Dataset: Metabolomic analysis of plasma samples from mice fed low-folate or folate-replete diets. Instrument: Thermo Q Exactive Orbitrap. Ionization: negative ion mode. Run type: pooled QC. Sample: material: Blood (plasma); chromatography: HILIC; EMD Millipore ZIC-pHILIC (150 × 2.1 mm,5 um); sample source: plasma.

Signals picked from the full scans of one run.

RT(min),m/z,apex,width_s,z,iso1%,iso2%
6.68,343.065,4.3e4,14,-,-,-
6.68,172.993,4.0e4,62,-,-,-
6.68,264.061,3.8e4,13,-,-,-
6.68,141.003,3.8e4,19,-,-,-
6.68,184.029,3.8e4,18,-,-,-
6.70,144.031,4.3e5,13,1,6,-
6.70,187.025,7.4e4,27,-,-,-
6.70,124.985,5.8e4,15,-,-,-
6.72,141.067,6.5e4,20,-,-,-
6.72,127.052,5.6e4,20,-,-,-
6.72,277.074,5.2e4,13,-,-,-
6.74,124.987,1.0e5,5,-,-,-
6.74,180.053,9.3e4,14,-,-,-
6.74,134.028,4.3e4,12,-,-,-
6.76,301.006,1.4e5,22,-,-,-
6.76,136.992,7.0e4,90,-,-,-
6.76,142.051,6.8e4,21,-,-,-
6.76,186.017,5.2e4,28,-,-,-
6.76,192.034,5.2e4,13,-,-,-
6.76,241.010,4.6e4,18,-,-,-
6.76,312.113,4.3e4,13,-,-,-
6.76,377.935,4.1e4,12,-,-,-
6.76,411.116,3.7e4,8,-,-,-
6.78,303.120,3.0e5,19,1,17,-
6.78,308.078,1.7e5,15,1,20,-
6.78,298.957,1.6e5,15,-,-,-
6.78,163.054,1.4e5,7,-,-,-
6.78,207.831,1.0e5,110,-,-,-
6.78,156.067,5.9e4,66,-,-,-
6.78,325.185,4.6e4,56,-,-,-
6.78,74.025,4.5e4,58,-,-,-
6.78,149.010,3.6e4,52,-,-,-
6.80,105.936,2.5e5,234,-,-,-
6.80,125.991,2.1e5,14,-,-,-
6.80,79.957,1.6e5,18,-,-,-
6.80,131.035,1.4e5,18,-,-,-
6.80,202.969,1.2e5,14,-,-,-
6.80,145.051,1.1e5,16,-,-,-
6.80,334.120,5.8e4,11,-,-,-
6.80,365.136,5.5e4,15,-,-,-
